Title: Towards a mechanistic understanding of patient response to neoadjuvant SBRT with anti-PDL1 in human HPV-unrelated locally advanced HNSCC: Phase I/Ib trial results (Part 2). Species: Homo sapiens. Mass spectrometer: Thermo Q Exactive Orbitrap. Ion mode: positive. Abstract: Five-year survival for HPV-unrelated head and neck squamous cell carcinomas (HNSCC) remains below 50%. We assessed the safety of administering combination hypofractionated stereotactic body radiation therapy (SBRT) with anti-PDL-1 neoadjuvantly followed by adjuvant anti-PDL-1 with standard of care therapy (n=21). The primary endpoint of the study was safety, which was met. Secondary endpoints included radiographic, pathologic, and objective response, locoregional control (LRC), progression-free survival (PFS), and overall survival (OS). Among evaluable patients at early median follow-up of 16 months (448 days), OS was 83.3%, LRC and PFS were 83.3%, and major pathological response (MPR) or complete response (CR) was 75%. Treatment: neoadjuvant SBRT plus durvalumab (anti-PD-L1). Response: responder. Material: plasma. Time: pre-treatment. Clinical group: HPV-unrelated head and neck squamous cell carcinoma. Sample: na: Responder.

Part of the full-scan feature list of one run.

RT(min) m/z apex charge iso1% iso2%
0.72 142.948 7.0e5 - - -
0.72 82.945 6.8e5 - - -
0.74 614.776 1.8e7 1 12 1
0.74 646.802 7.5e6 1 13 2
0.74 674.834 1.5e6 1 19 -
0.74 674.808 9.8e5 1 14 -
0.74 360.967 1.3e7 1 12 1
0.74 233.055 1.9e6 1 12 -
0.74 712.753 6.6e5 1 13 -
0.74 318.956 5.4e5 1 12 -
0.75 631.803 1.3e8 1 13 1
0.75 146.027 1.0e6 - - -
0.76 83.060 1.7e7 - - -
0.77 175.955 6.4e5 - - -
0.79 429.025 3.8e6 1 12 -
0.80 88.076 8.5e5 - - -
0.81 182.029 6.5e5 - - -
0.87 210.061 6.3e7 1 7 1
0.87 193.034 1.3e7 1 6 1
0.87 129.018 8.7e6 1 5 1
0.87 147.029 8.0e6 1 5 1
0.87 139.002 4.8e6 1 6 -
0.87 441.978 3.4e6 - - -
0.87 437.972 3.2e6 1 37 4
0.87 407.042 2.7e6 1 14 4
0.87 440.980 2.5e6 - - -
0.87 157.013 1.9e6 1 6 -
0.87 293.097 1.5e6 1 12 -
0.87 428.977 1.1e6 1 19 7
0.87 409.019 1.1e6 1 14 -
0.87 505.906 6.0e5 1 13 -
0.87 402.087 4.9e5 1 12 -
0.88 175.024 8.4e6 1 6 1
0.88 659.834 6.9e6 1 14 -
0.88 182.081 2.6e6 1 10 -
0.88 130.050 1.8e6 1 7 -
0.88 111.008 1.1e6 1 7 -
0.88 442.975 9.8e5 1 22 12
0.88 136.076 8.8e5 1 7 -
0.88 165.055 5.4e5 - - -
0.88 795.850 5.4e5 1 26 -
0.88 290.978 1.8e6 1 4 -
0.90 745.871 1.6e6 1 19 3
0.90 289.980 1.0e6 - - -
0.90 287.980 5.9e5 - - -
0.93 242.982 1.7e6 - - -
0.93 168.013 4.8e5 - - -
0.95 125.107 6.6e5 1 7 -
0.96 132.102 7.3e6 1 6 -
0.96 153.998 5.2e5 - - -
0.99 100.510 5.7e5 - - -
1.03 140.986 1.5e6 - - -
1.03 82.065 1.2e6 - - -
1.12 102.091 1.8e6 - - -
1.12 140.986 1.7e6 - - -
1.12 175.955 8.2e5 - - -
1.12 158.003 4.9e5 - - -
1.14 80.049 3.2e6 - - -
1.17 99.512 1.4e6 - - -
1.21 224.076 5.0e5 1 7 7
1.22 113.964 9.9e5 - - -
1.22 116.962 8.6e5 - - -
1.22 143.040 7.2e5 - - -
1.28 174.957 5.7e5 - - -
1.33 85.076 5.6e5 - - -
1.34 144.957 6.3e5 - - -
1.34 162.967 4.9e5 - - -
1.36 98.512 9.0e5 - - -
1.40 139.982 2.0e6 - - -
1.41 158.961 7.5e5 - - -
1.54 166.086 2.9e6 1 8 -
1.54 102.091 1.5e6 1 5 -
1.54 120.081 1.4e6 1 9 -
1.54 163.133 1.0e6 - - -
1.54 100.076 4.9e5 - - -
1.57 632.806 5.1e6 - - -
1.57 636.758 1.6e6 1 14 1
1.57 149.023 8.7e5 - - -
1.58 505.906 1.8e6 - - -
1.58 633.808 5.8e5 1 12 -
1.59 631.803 4.0e7 - - -
1.59 360.967 2.2e6 - - -
1.59 279.159 7.7e5 - - -
1.59 614.776 2.6e6 - - -
1.61 105.091 7.9e5 - - -
1.65 87.080 2.0e6 1 5 -
1.68 102.128 1.3e6 1 6 -
1.68 194.117 4.8e5 - - -
1.71 115.964 5.9e5 - - -
1.71 181.072 1.0e6 - - -
1.72 144.982 5.4e7 1 4 46
1.72 121.966 2.7e6 - - -
1.72 100.011 2.3e6 - - -
1.72 103.955 2.3e6 - - -
1.72 140.986 1.9e6 1 5 2
1.72 123.964 1.2e6 - - -
1.72 105.954 9.6e5 - - -
1.72 232.154 7.2e5 - - -
1.72 189.980 5.7e5 - - -
1.72 153.139 5.3e5 - - -
1.72 185.128 2.4e6 1 10 -
1.72 157.083 1.2e6 - - -
1.72 135.102 7.7e5 1 8 -
1.73 188.070 2.5e7 1 11 -
1.73 205.097 2.3e7 1 12 -
1.73 146.060 1.0e6 - - -
1.73 159.092 6.3e5 1 8 -
1.73 144.081 5.4e5 - - -
1.73 245.009 1.7e6 1 7 -
1.73 244.011 1.2e6 - - -
1.73 129.055 7.4e5 - - -
1.73 169.047 6.9e5 - - -
1.73 101.060 6.5e5 - - -
1.73 111.044 5.8e5 - - -
1.73 209.138 5.2e5 - - -
1.73 286.035 5.0e5 - - -
1.73 242.011 4.8e5 - - -
1.74 247.144 1.5e6 1 16 -
1.74 227.089 9.3e5 - - -
1.74 123.080 8.7e5 - - -
1.74 169.086 8.5e5 - - -
1.74 285.038 7.7e5 - - -
1.74 151.075 5.4e5 - - -
1.74 344.228 5.1e5 - - -
1.75 80.049 4.7e6 1 5 -
1.75 185.983 3.0e6 1 5 -
1.75 184.985 1.6e6 - - -
1.75 396.043 1.5e6 - - -
1.75 227.175 1.1e6 1 13 -
1.75 246.170 6.0e5 - - -
1.75 79.042 5.7e5 - - -
1.75 253.164 5.4e5 - - -
1.75 388.254 4.6e5 - - -
1.75 182.985 1.2e6 - - -
1.76 84.081 5.6e7 1 6 -
1.76 235.180 2.6e6 - - -
1.76 82.065 2.3e6 - - -
1.76 265.118 1.5e6 1 20 -
1.76 340.259 8.6e5 - - -
1.76 585.270 5.1e5 - - -
1.76 267.180 5.0e5 - - -
1.77 129.102 6.5e6 1 5 -
1.77 453.343 5.4e5 - - -
1.78 187.096 1.5e8 1 10 1
1.78 227.089 2.7e7 1 9 1
1.78 205.107 2.3e7 1 9 -
1.78 222.133 4.4e6 - - -
1.78 129.055 3.8e6 1 6 -
1.78 101.060 3.1e6 - - -
1.78 111.044 2.5e6 - - -
1.78 139.075 2.1e6 1 8 -
1.78 303.050 2.0e6 - - -
1.78 465.126 1.6e6 - - -
1.78 466.124 1.5e6 - - -
1.78 147.065 1.5e6 - - -
1.78 431.188 8.4e5 - - -
1.78 83.049 8.2e5 - - -
1.78 169.086 6.3e5 - - -
1.78 467.121 5.7e5 - - -
1.78 463.125 5.6e5 - - -
1.78 300.053 5.4e5 - - -
1.78 302.053 2.0e6 - - -
1.78 218.211 1.4e6 - - -
1.78 135.084 1.1e6 - - -
1.78 304.047 6.5e5 - - -
1.79 286.201 1.2e6 - - -
1.80 430.170 5.1e6 1 20 3
1.80 416.191 4.0e6 1 20 4
1.80 363.143 1.1e6 1 23 -
1.80 395.133 9.1e5 1 23 -
1.81 204.123 6.8e5 - - -
1.81 310.201 6.5e5 - - -
1.81 239.091 5.5e5 - - -
1.81 114.091 3.7e7 1 7 -
1.81 91.006 6.8e5 - - -
1.81 90.507 6.0e5 - - -
1.81 155.118 5.0e5 - - -
1.82 139.988 4.1e6 1 4 35
1.82 288.216 1.6e6 1 12 -
1.82 111.020 1.0e7 1 6 5
1.82 245.138 4.9e6 1 12 -
1.82 157.988 3.0e6 - - -
1.82 156.991 2.8e6 1 4 37
1.82 154.990 2.2e6 1 4 -
1.82 199.015 1.9e6 1 6 -
1.82 184.985 1.6e6 - - -
1.82 118.086 1.4e6 - - -
1.82 181.014 1.4e6 1 6 37
1.82 167.998 6.3e5 - - -
1.82 186.981 6.2e5 - - -
1.82 215.983 6.2e5 - - -
1.83 111.519 8.2e6 1 4 -
1.83 112.018 4.1e6 - - -
1.83 285.130 3.9e6 1 12 -
1.83 110.020 2.9e6 - - -
1.83 131.533 2.2e6 - - -
1.83 263.148 2.2e6 1 12 -
1.83 308.206 1.2e6 - - -
1.83 273.169 8.1e5 1 17 -
1.83 216.981 8.0e5 - - -
1.83 280.175 7.5e5 - - -
1.83 103.955 6.0e5 - - -
1.83 109.522 5.7e5 - - -
1.83 223.988 5.7e5 - - -
1.84 128.107 6.4e6 1 6 -
1.84 213.196 1.7e6 1 13 -
1.84 246.242 1.3e6 - - -
1.84 177.091 7.3e5 1 14 -
1.84 330.084 2.6e6 - - -
1.84 331.081 2.2e6 - - -
1.84 585.270 1.4e6 1 41 6
1.84 314.232 1.3e6 1 15 -
1.84 278.196 1.1e6 1 13 -
1.84 332.078 7.6e5 - - -
1.84 509.232 7.5e5 1 26 -
1.84 328.060 7.1e5 1 17 -
1.84 328.084 7.0e5 1 15 -
1.85 215.128 1.9e8 1 12 1
1.85 233.138 1.3e8 1 12 1
1.85 255.120 9.0e7 1 12 1
1.85 250.164 2.2e7 1 11 1
1.85 129.054 1.4e7 1 5 -
1.85 147.065 1.2e7 1 6 -
1.85 197.117 1.1e7 1 10 -
1.85 101.060 8.5e6 1 5 -
1.85 111.044 6.3e6 1 7 -
1.85 487.251 6.3e6 1 23 5
1.85 521.188 4.3e6 - - -
1.85 522.187 3.7e6 1 46 14
1.85 256.154 2.3e6 1 19 -
1.85 179.107 1.5e6 1 14 -
1.85 239.146 1.5e6 1 13 -
1.85 519.188 1.4e6 1 30 -
1.85 105.091 1.1e6 - - -
1.85 271.094 1.0e6 1 17 -
1.85 69.070 8.2e5 - - -
1.85 465.269 7.0e5 1 30 -
1.85 87.080 6.5e5 - - -
1.85 151.112 5.4e5 - - -
1.85 513.247 5.4e5 1 28 -
1.85 142.086 5.0e5 - - -
1.85 83.049 2.0e6 - - -
1.86 350.180 2.1e7 1 16 2
1.86 187.096 1.6e7 1 9 1
1.86 355.136 1.1e7 1 16 2
1.86 333.154 5.3e6 1 17 2
1.86 84.057 8.0e5 - - -
1.86 153.091 6.0e5 - - -
1.87 378.212 5.9e5 1 20 -
1.87 316.248 1.5e6 1 17 -
1.88 253.119 8.8e6 1 10 -
1.88 275.101 7.6e5 - - -
1.88 167.047 1.8e6 - - -
1.88 132.531 8.1e5 - - -
1.88 114.073 7.4e5 - - -
1.88 298.177 6.9e5 - - -
1.89 229.143 1.2e6 1 13 -
1.89 297.645 6.2e5 2 38 -
1.89 83.060 1.3e8 1 5 -
1.89 496.339 4.8e7 1 26 4
1.89 254.138 8.6e6 1 12 -
1.89 273.169 2.7e6 1 16 -
1.89 105.953 2.0e6 - - -
1.89 518.321 1.4e6 1 29 -
1.89 524.370 1.2e6 1 28 -
1.89 163.133 1.1e6 1 11 -
1.89 97.076 1.1e6 - - -
1.89 84.057 8.8e5 1 5 -
1.89 191.106 8.0e5 1 9 -
1.89 436.253 6.9e5 1 26 -
1.89 219.101 6.4e5 - - -
1.89 313.162 5.1e5 - - -
1.89 335.055 4.7e5 - - -
1.89 334.058 4.7e5 - - -
1.90 408.222 7.3e6 1 21 4
1.90 274.273 5.3e6 1 17 -
1.90 413.177 3.8e6 1 20 4
1.90 373.185 3.1e6 1 21 -
1.90 241.227 2.5e6 1 15 -
1.90 391.196 7.2e5 1 22 -
1.90 342.264 6.8e5 1 33 -
1.90 240.159 2.9e6 1 16 -
1.90 205.122 2.7e6 1 12 -
1.90 159.117 8.9e5 1 12 -
1.91 378.212 4.9e7 1 18 3
1.91 361.185 4.2e7 1 18 3
1.91 215.128 2.1e7 1 11 -
1.91 383.167 1.6e7 1 18 3
1.91 343.175 7.7e6 1 17 2
1.91 406.243 1.1e6 1 22 -
1.91 417.105 9.6e5 - - -
1.91 418.102 8.5e5 1 36 9
1.91 84.057 8.4e5 - - -
1.91 743.345 7.5e5 1 38 11
1.91 738.390 6.5e5 1 32 -
1.91 878.499 4.7e5 1 39 9
1.93 144.982 2.1e8 1 4 45
1.93 522.354 8.0e6 1 29 -
1.93 103.955 7.0e6 1 2 40
1.93 782.568 3.8e6 1 47 20
1.93 703.574 2.0e6 1 49 11
1.93 758.569 1.8e6 1 41 -
1.93 786.600 1.4e6 1 53 20
1.93 145.979 1.2e6 - - -
1.93 230.247 1.0e6 - - -
1.93 806.569 8.0e5 1 58 -
1.93 226.180 5.9e5 1 17 -
1.93 101.071 5.5e5 - - -
1.93 147.977 5.5e5 - - -
1.93 344.279 5.2e5 1 20 -
1.93 171.149 5.0e5 - - -
1.94 239.117 4.7e5 1 15 -
1.96 436.253 9.2e6 1 21 4
1.96 401.216 5.1e6 1 22 4
1.96 441.209 3.9e6 1 20 3
1.96 419.227 2.1e6 1 21 3
1.96 169.086 8.9e5 1 10 -
1.96 464.284 8.5e5 1 28 -
1.96 760.584 1.3e6 1 43 -
1.96 257.174 8.2e5 1 12 -
1.97 275.185 8.0e5 1 19 -
1.97 808.583 5.6e5 1 42 -
1.97 223.096 1.7e6 1 13 -
1.97 181.086 1.3e6 1 11 -
1.99 564.300 1.1e6 1 30 6
2.01 424.341 5.4e5 1 27 -
2.01 464.284 5.0e5 1 26 -
2.04 592.332 1.0e6 1 32 7
2.05 426.357 7.1e5 1 27 3
2.25 451.229 1.2e6 1 24 4
2.25 446.274 1.1e6 1 22 4
2.41 665.350 8.9e5 1 35 9
2.41 660.394 5.0e5 1 34 -
2.50 338.341 4.9e5 1 23 2
3.72 105.042 7.6e5 1 4 -
3.73 144.982 1.2e7 1 4 45
3.79 109.522 1.0e7 - - -
3.79 102.034 9.4e6 - - -
3.79 89.507 7.5e6 - - -
3.79 94.045 3.7e6 - - -
3.79 496.339 2.9e6 1 29 -
3.79 758.569 2.7e6 - - -
3.79 181.988 1.9e6 - - -
3.79 122.547 1.9e6 - - -
3.79 139.018 1.8e6 - - -
3.79 782.569 1.8e6 - - -
3.79 167.013 1.8e6 - - -
3.79 786.600 1.1e6 - - -
3.79 81.521 9.9e5 - - -
3.79 89.008 9.7e5 - - -
3.79 90.526 9.0e5 - - -
3.79 123.040 8.7e5 1 14 20
3.79 102.535 7.6e5 - - -
3.79 784.583 6.3e5 1 42 -
3.79 761.588 5.2e5 - - -
3.79 95.044 4.8e5 - - -
3.79 151.035 4.8e5 - - -
3.79 97.991 4.8e5 - - -
3.80 205.017 6.7e6 1 7 -
3.80 116.015 4.7e6 - - -
3.80 213.011 2.9e6 1 8 49
3.80 104.507 1.7e6 - - -
3.80 115.516 8.0e5 - - -
3.80 101.071 4.9e5 - - -
3.80 114.519 1.0e6 - - -
3.80 217.007 9.3e5 - - -
3.80 133.033 7.9e5 - - -
3.81 114.017 1.3e7 - - -
3.81 115.015 6.6e6 - - -
3.81 190.979 6.3e6 1 5 52
3.81 102.509 4.8e6 - - -
3.81 93.504 4.1e6 - - -
3.81 130.522 3.0e6 - - -
3.81 171.985 2.8e6 - - -
3.81 163.990 2.8e6 1 4 24
3.81 103.508 2.8e6 - - -
3.81 94.502 2.2e6 - - -
3.81 194.975 2.0e6 1 5 -
3.81 162.984 1.7e6 - - -
3.81 136.062 1.6e6 - - -
3.81 149.988 1.5e6 - - -
3.81 173.982 1.5e6 1 13 63
3.81 143.981 1.5e6 - - -
3.81 95.502 1.5e6 - - -
3.81 124.956 1.1e6 - - -
3.81 164.981 1.1e6 - - -
3.81 703.574 1.1e6 1 47 11
3.81 760.583 9.9e5 - - -
3.81 108.067 9.9e5 - - -
3.81 296.146 9.2e5 2 34 -
3.81 406.747 9.1e5 2 40 -
3.81 221.977 9.1e5 - - -
3.81 783.572 8.6e5 - - -
3.81 223.974 8.2e5 - - -
3.81 119.014 6.6e5 - - -
3.81 166.980 6.5e5 - - -
3.81 524.370 6.4e5 1 27 -
3.81 149.953 6.4e5 - - -
3.81 418.747 6.2e5 2 55 -
3.81 787.603 5.9e5 1 37 -
